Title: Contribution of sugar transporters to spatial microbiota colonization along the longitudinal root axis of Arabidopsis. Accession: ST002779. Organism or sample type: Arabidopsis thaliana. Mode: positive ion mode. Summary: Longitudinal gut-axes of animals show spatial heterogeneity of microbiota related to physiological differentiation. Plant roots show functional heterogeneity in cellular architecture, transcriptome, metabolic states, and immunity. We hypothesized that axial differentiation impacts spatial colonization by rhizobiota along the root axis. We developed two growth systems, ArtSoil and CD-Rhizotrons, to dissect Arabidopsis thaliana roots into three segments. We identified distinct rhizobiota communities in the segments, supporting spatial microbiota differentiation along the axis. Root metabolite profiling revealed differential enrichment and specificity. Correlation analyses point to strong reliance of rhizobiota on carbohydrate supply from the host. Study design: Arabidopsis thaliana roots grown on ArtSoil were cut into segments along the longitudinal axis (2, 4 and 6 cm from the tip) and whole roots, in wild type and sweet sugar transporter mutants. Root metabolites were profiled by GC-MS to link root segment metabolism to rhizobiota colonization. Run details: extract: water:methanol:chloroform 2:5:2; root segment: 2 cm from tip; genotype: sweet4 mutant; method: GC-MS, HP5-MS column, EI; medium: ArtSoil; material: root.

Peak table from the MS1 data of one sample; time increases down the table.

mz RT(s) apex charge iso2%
357.3 1272 7.9e3 1 9
85.1 1272 5.5e3 - -
247.1 1272 5.3e3 1 -
113.1 1272 4.5e3 - -
139.1 1272 4.1e3 - -
169.1 1272 4.0e3 - -
246.1 1272 3.5e3 - -
109.1 1272 3.3e3 - -
173.0 1272 2.8e3 - -
497.4 1272 2.5e3 1 15
171.0 1272 2.4e3 - -
138.1 1272 1.7e3 - -
215.1 1272 3.0e3 1 -
123.1 1272 2.5e3 - -
170.1 1272 2.3e3 - -
266.1 1272 2.2e3 - -
125.0 1272 2.0e3 - -
356.1 1272 1.5e3 - -
71.1 1272 7.7e3 - -
325.2 1272 2.8e3 1 -
72.1 1272 1.8e3 - -
157.0 1272 2.8e3 - -
315.0 1273 1.7e3 - -
268.2 1273 4.6e3 - -
185.1 1273 6.7e3 - -
156.0 1273 4.1e3 - -
324.2 1273 3.3e3 - -
414.3 1273 2.5e3 1 17
395.4 1273 2.2e3 1 -
186.0 1273 1.7e3 - -
219.0 1287 1.8e3 - -
325.0 1288 3.9e3 1 -
205.0 1288 3.8e3 - -
433.1 1288 2.2e3 1 19
503.1 1288 1.5e4 1 -
267.0 1288 9.0e3 1 -
415.0 1288 5.9e3 - -
279.1 1288 3.2e3 - -
399.0 1288 3.0e3 1 -
145.0 1288 2.8e3 - -
339.0 1288 2.7e3 - -
280.1 1288 2.0e3 - -
266.0 1288 1.9e3 - -
489.1 1288 1.8e3 - -
417.0 1288 1.8e3 1 22
577.1 1288 1.7e3 - -
413.0 1288 1.5e3 1 -
341.0 1288 1.5e4 1 27
369.1 1288 9.9e3 1 24
401.0 1288 5.7e3 1 -
505.1 1288 5.7e3 1 17
265.0 1288 4.3e3 - -
416.0 1288 2.7e3 - -
328.0 1288 2.6e3 - -
402.9 1288 2.2e3 - -
206.0 1288 2.2e3 - -
460.9 1288 2.1e3 1 -
475.0 1288 1.9e3 1 -
250.9 1288 1.6e3 - -
243.0 1297 2.2e3 - -
169.0 1297 2.2e3 - -
143.0 1297 1.9e3 - -
203.0 1297 1.7e3 - -
204.1 1298 1.5e4 - -
129.0 1298 9.0e3 - -
218.1 1298 7.5e3 - -
289.1 1298 5.7e3 1 24
433.2 1298 5.4e3 1 -
205.1 1298 4.1e3 - -
319.1 1298 3.9e3 - -
230.1 1298 3.4e3 - -
219.0 1298 3.0e3 - -
233.0 1298 2.6e3 - -
231.0 1298 2.3e3 - -
306.1 1298 2.1e3 - -
130.0 1298 2.0e3 - -
189.0 1298 2.0e3 - -
320.1 1298 1.7e3 - -
435.1 1298 1.7e3 - -
199.0 1298 1.7e3 1 -
344.0 1298 1.7e3 - -
155.0 1298 1.6e3 - -
318.1 1298 7.5e3 - -
305.1 1298 5.8e3 - -
293.1 1298 2.3e3 - -
593.3 1298 1.8e3 1 28
271.0 1298 1.7e3 - -
157.0 1298 1.6e3 - -
204.1 1304 4.6e3 - -
295.1 1310 1.9e3 - -
299.0 1316 3.1e3 1 -
319.1 1317 2.8e3 1 -
294.0 1317 1.7e3 - -
129.0 1317 8.7e3 - -
271.1 1317 8.2e3 1 14
169.0 1317 8.1e3 1 16
243.1 1317 7.3e3 1 -
309.1 1317 3.4e3 - -
229.0 1317 2.6e3 - -
157.0 1317 2.4e3 - -
451.2 1317 2.4e3 - -
232.0 1317 2.3e3 - -
245.1 1317 2.3e3 - -
100.9 1317 1.7e3 - -
241.0 1317 1.6e3 - -
450.2 1317 4.7e3 - -
231.0 1317 2.7e3 - -
235.0 1317 2.1e3 - -
89.0 1317 2.0e3 - -
293.1 1317 2.0e3 - -
117.0 1319 4.6e3 - -
116.0 1319 1.8e3 - -
265.1 1319 6.5e3 1 -
219.1 1319 4.5e3 1 -
190.0 1319 2.4e3 - -
203.1 1319 2.4e3 - -
344.0 1319 2.1e3 - -
113.0 1319 2.1e3 - -
233.0 1319 1.5e3 - -
129.0 1320 1.1e4 - -
361.2 1320 1.0e4 1 18
218.1 1320 9.2e3 - -
103.0 1320 8.9e3 - -
230.1 1320 7.6e3 - -
305.1 1320 7.3e3 - -
319.1 1320 5.6e3 - -
293.1 1320 3.9e3 1 -
243.1 1320 3.7e3 - -
231.1 1320 3.3e3 - -
271.0 1320 2.9e3 - -
143.0 1320 2.4e3 - -
291.0 1320 2.3e3 1 -
435.2 1320 2.2e3 1 19
130.0 1320 2.1e3 - -
155.0 1320 1.7e3 - -
318.1 1320 7.6e3 - -
433.2 1320 7.1e3 1 -
189.0 1320 4.2e3 - -
97.0 1320 3.6e3 - -
306.1 1320 3.2e3 - -
332.1 1320 2.5e3 - -
345.1 1320 1.8e3 - -
320.1 1320 2.3e3 - -
523.3 1320 1.7e3 - -
245.0 1328 1.8e3 - -
129.1 1329 5.9e3 - -
243.1 1329 4.4e3 - -
169.0 1329 4.3e3 - -
319.1 1329 2.2e3 1 -
158.1 1329 1.6e3 - -
361.2 1329 1.1e4 1 21
218.1 1329 5.0e3 - -
271.0 1329 4.3e3 1 21
450.2 1329 3.6e3 1 29
266.0 1329 3.1e3 - -
206.0 1329 3.0e3 - -
417.0 1329 2.2e3 1 24
489.0 1329 1.9e3 1 -
229.1 1329 1.6e3 - -
323.0 1329 1.6e3 - -
267.0 1329 1.1e4 1 -
205.0 1329 5.3e3 - -
339.1 1329 4.7e3 1 -
325.0 1329 4.7e3 - -
279.0 1329 4.0e3 - -
219.1 1329 3.2e3 - -
403.0 1329 2.6e3 - -
325.9 1329 2.0e3 - -
235.0 1329 1.7e3 - -
359.0 1329 1.7e3 1 -
503.2 1329 1.5e4 - -
431.1 1329 1.4e4 1 17
369.1 1329 1.2e4 1 25
327.0 1329 9.3e3 - -
504.1 1329 8.1e3 - -
415.0 1329 6.7e3 1 -
505.1 1329 5.7e3 1 19
401.0 1329 5.6e3 1 -
156.0 1329 2.1e3 - -
203.0 1329 1.9e3 - -
475.0 1329 1.8e3 1 -
460.9 1329 1.8e3 1 -
413.0 1329 1.7e3 - -
399.0 1329 2.8e3 1 -
145.0 1329 2.8e3 - -
353.0 1329 1.8e3 - -
280.0 1329 1.7e3 - -
194.0 1329 1.7e3 - -
298.0 1329 1.6e3 - -
577.2 1329 1.6e3 1 -
316.1 1331 1.5e3 - -
230.1 1331 2.1e3 - -
315.0 1331 4.3e3 - -
299.0 1332 2.2e3 - -
257.0 1333 1.7e3 - -
197.0 1335 3.4e3 - -
259.0 1336 1.9e3 - -
97.0 1339 3.6e3 - -
163.0 1343 2.2e3 - -
295.0 1353 1.8e3 1 -
88.9 1355 1.7e3 - -
134.0 1361 4.0e3 - -
190.0 1361 1.7e3 - -
361.1 1365 3.6e3 1 25
264.0 1365 2.0e3 - -
169.0 1365 1.9e3 - -
271.0 1365 1.6e3 1 -
154.0 1370 1.6e3 - -
129.0 1371 3.6e3 - -
324.9 1372 2.5e3 - -
279.0 1372 2.3e3 - -
401.0 1373 3.7e3 1 -
297.0 1373 3.0e3 1 -
398.9 1373 1.5e3 - -
341.0 1373 1.3e4 1 -
295.1 1373 1.2e4 - -
503.2 1373 8.6e3 1 -
369.1 1373 6.9e3 1 23
296.1 1373 4.1e3 - -
415.1 1373 4.1e3 - -
505.1 1373 3.3e3 1 19
205.0 1373 2.6e3 - -
299.0 1373 2.3e3 1 -
339.0 1373 2.1e3 - -
284.0 1373 2.0e3 - -
145.0 1373 1.8e3 - -
416.0 1373 2.0e3 - -
158.0 1375 1.6e3 - -
297.1 1383 1.2e4 1 19
297.1 1392 3.2e3 1 -
156.1 1397 2.1e3 - -
189.0 1399 2.4e3 - -
171.1 1399 1.5e3 - -
105.0 1399 4.9e3 - -
342.2 1399 4.8e3 - -
97.0 1399 4.6e3 - -
123.1 1399 2.7e3 - -
157.0 1399 2.0e3 - -
382.4 1399 1.5e4 1 10
367.3 1399 6.9e3 1 13
121.1 1399 6.3e3 - -
95.1 1399 6.2e3 - -
145.1 1399 6.1e3 - -
81.1 1399 5.8e3 - -
107.0 1399 5.1e3 - -
161.1 1399 5.0e3 - -
130.0 1399 3.6e3 - -
261.2 1399 3.6e3 1 -
143.0 1399 3.5e3 - -
213.1 1399 3.4e3 - -
120.1 1399 3.4e3 - -
173.1 1399 3.1e3 - -
146.1 1399 2.9e3 - -
203.1 1399 2.5e3 - -
155.0 1399 2.2e3 - -
457.4 1399 2.0e3 - -
125.1 1399 2.0e3 - -
122.1 1399 1.9e3 - -
247.1 1399 1.7e3 - -
158.0 1399 1.7e3 - -
162.0 1399 1.6e3 - -
255.1 1400 6.0e3 1 -
472.4 1400 5.7e3 1 19
163.0 1400 5.0e3 - -
159.0 1400 4.8e3 - -
109.1 1400 4.5e3 - -
93.0 1400 3.4e3 - -
160.1 1400 3.4e3 - -
111.1 1400 2.8e3 - -
215.1 1400 2.3e3 - -
137.1 1400 2.1e3 - -
201.0 1400 1.9e3 - -
151.0 1400 1.9e3 - -
233.1 1400 1.8e3 - -
83.0 1400 3.6e3 - -
108.0 1400 1.6e3 - -
156.0 1400 2.6e3 - -
259.1 1400 1.9e3 - -
257.1 1400 2.7e3 - -
232.1 1400 1.7e3 - -
258.1 1401 2.4e3 - -
150.0 1402 1.6e3 - -
295.0 1403 1.6e3 - -
87.0 1409 1.9e3 - -
239.1 1411 2.6e3 - -
91.0 1411 5.5e3 - -
227.1 1411 2.4e3 - -
106.0 1411 1.9e3 - -
241.1 1411 1.8e3 - -
81.1 1411 9.7e3 - -
97.1 1411 7.0e3 - -
139.1 1411 5.5e3 1 23
107.1 1411 5.5e3 - -
213.1 1411 5.4e3 - -
109.1 1411 4.6e3 - -
120.0 1411 3.5e3 - -
158.0 1411 3.0e3 - -
271.1 1411 2.8e3 1 -
372.2 1411 2.7e3 - -
352.3 1411 2.6e3 - -
189.1 1411 2.5e3 - -
344.2 1411 2.2e3 - -
98.0 1411 1.6e3 - -
69.0 1411 1.3e4 - -
484.4 1411 1.0e4 1 16
159.1 1411 8.9e3 - -
119.0 1411 8.5e3 - -
145.1 1411 8.1e3 - -
95.1 1411 5.9e3 - -
93.1 1411 5.5e3 - -
161.1 1411 5.3e3 - -
351.3 1411 5.1e3 - -
121.1 1411 4.9e3 - -
67.0 1411 4.6e3 - -
215.1 1411 3.9e3 - -
130.0 1411 3.7e3 - -
123.1 1411 3.6e3 - -
211.1 1411 2.8e3 - -
146.0 1411 2.7e3 - -
243.1 1411 2.5e3 1 -
201.1 1411 2.5e3 - -
199.1 1411 2.5e3 - -
185.1 1411 2.5e3 - -
82.0 1411 2.4e3 - -
160.1 1411 2.4e3 - -
155.0 1411 2.3e3 - -
137.1 1411 2.3e3 - -
171.0 1411 2.3e3 - -
144.0 1411 1.9e3 - -
214.1 1411 1.7e3 - -
108.0 1411 1.7e3 - -
110.0 1411 1.6e3 - -
94.0 1411 1.6e3 - -
240.1 1411 1.6e3 - -
295.1 1411 1.6e3 - -
394.4 1411 1.3e4 1 -
355.2 1411 6.6e3 1 -
105.0 1411 6.3e3 - -
379.3 1411 4.9e3 1 10
143.0 1411 4.1e3 - -
157.0 1411 3.7e3 - -
173.1 1411 3.6e3 - -
175.1 1411 2.8e3 - -
187.1 1411 2.2e3 - -
169.1 1411 2.1e3 - -
229.1 1411 1.7e3 - -
354.3 1412 3.3e3 - -
228.1 1412 2.2e3 - -
469.3 1412 2.0e3 1 -
321.1 1420 2.6e3 1 22
361.1 1420 3.0e3 - -
393.2 1421 5.0e3 - -
450.2 1421 2.6e3 - -
232.0 1421 2.1e3 - -
169.0 1421 1.8e3 - -
394.1 1421 2.3e3 - -
370.1 1422 1.7e3 - -
429.1 1422 1.6e4 1 29
295.1 1422 8.9e3 1 23
503.1 1422 5.3e3 - -
369.1 1422 4.0e3 - -
415.0 1422 3.2e3 1 -
504.1 1422 3.1e3 - -
505.1 1422 2.0e3 1 20
401.0 1422 2.8e3 1 -
358.0 1423 1.7e3 - -
221.1 1435 5.5e3 - -
328.1 1435 3.1e3 - -
284.1 1435 2.5e3 - -
248.1 1435 2.3e3 - -
369.3 1435 1.7e3 - -
83.1 1435 1.2e4 - -
185.1 1435 8.1e3 - -
122.1 1435 7.6e3 - -
273.2 1435 5.6e3 - -
302.3 1435 5.3e3 - -
195.1 1435 5.0e3 - -
118.0 1435 4.7e3 - -
110.1 1435 4.6e3 - -
288.3 1435 4.5e3 - -
139.1 1435 4.3e3 - -
176.1 1435 3.5e3 - -
183.1 1435 3.3e3 - -
182.1 1435 3.2e3 - -
89.0 1435 3.1e3 - -
345.2 1435 3.0e3 - -
194.0 1435 2.5e3 - -
61.0 1435 2.3e3 - -
138.0 1435 2.2e3 - -
166.0 1435 1.8e3 - -
344.0 1435 1.6e3 - -
97.1 1435 1.5e4 1 -
203.1 1435 1.5e4 1 -
155.1 1435 1.4e4 - -
175.1 1435 1.4e4 - -
177.1 1435 1.4e4 - -
117.0 1435 1.2e4 - -
157.1 1435 1.1e4 - -
189.1 1435 1.1e4 1 -
199.1 1435 1.1e4 - -
